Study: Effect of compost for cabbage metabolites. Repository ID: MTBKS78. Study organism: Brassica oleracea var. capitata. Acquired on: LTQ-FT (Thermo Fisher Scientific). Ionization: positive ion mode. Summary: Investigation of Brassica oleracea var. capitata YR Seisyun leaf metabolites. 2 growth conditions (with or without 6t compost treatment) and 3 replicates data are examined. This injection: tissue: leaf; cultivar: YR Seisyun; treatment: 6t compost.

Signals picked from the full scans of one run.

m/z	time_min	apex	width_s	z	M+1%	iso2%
363.189	52.71	7.1e3	11	-	-	-
655.276	52.73	3.1e4	25	-	-	-
1124.757	52.73	3.0e4	262	-	-	-
303.649	52.73	2.3e4	19	2	51	-
606.284	52.73	1.6e4	19	-	-	-
1123.794	52.73	1.5e4	67	-	-	-
1384.402	52.73	1.3e4	11	-	-	-
117.591	52.73	8.8e3	22	-	-	-
303.642	52.76	3.0e4	27	2	54	-
363.188	52.76	1.1e4	16	-	-	-
799.534	52.78	2.9e4	31	-	-	-
235.165	52.78	2.4e4	23	-	-	-
794.536	52.78	1.5e4	19	-	-	-
1332.646	52.78	1.2e4	8	1	99	-
1451.954	52.78	1.2e4	30	-	-	-
1140.699	52.78	1.0e4	33	-	-	-
1121.642	52.81	2.5e4	64	1	77	-
223.539	52.81	1.4e4	28	-	-	-
374.569	52.81	1.0e4	34	-	-	-
377.048	52.81	9.9e3	17	-	-	-
202.428	52.81	7.9e3	14	-	-	-
309.997	52.84	2.5e4	19	-	-	-
188.019	52.86	3.1e4	44	-	-	-
189.018	52.86	1.8e4	33	-	-	-
376.021	52.86	1.6e4	16	-	-	-
842.716	52.86	7.6e3	14	-	-	-
308.000	52.89	3.9e4	19	-	-	-
363.181	52.89	2.4e4	20	-	-	-
842.695	52.89	1.4e4	25	-	-	-
886.556	52.89	1.1e4	27	-	-	-
777.233	52.89	1.0e4	34	-	-	-
562.830	52.89	7.7e3	49	-	-	-
380.027	52.91	2.7e4	14	-	-	-
235.165	52.94	3.4e4	14	-	-	-
1219.778	52.94	1.3e4	41	-	-	-
822.537	52.94	1.3e4	6	-	-	-
304.646	52.94	9.5e3	14	-	-	-
561.827	52.97	2.5e4	218	-	-	-
726.407	52.97	1.3e4	11	-	-	-
117.590	52.97	1.3e4	85	-	-	-
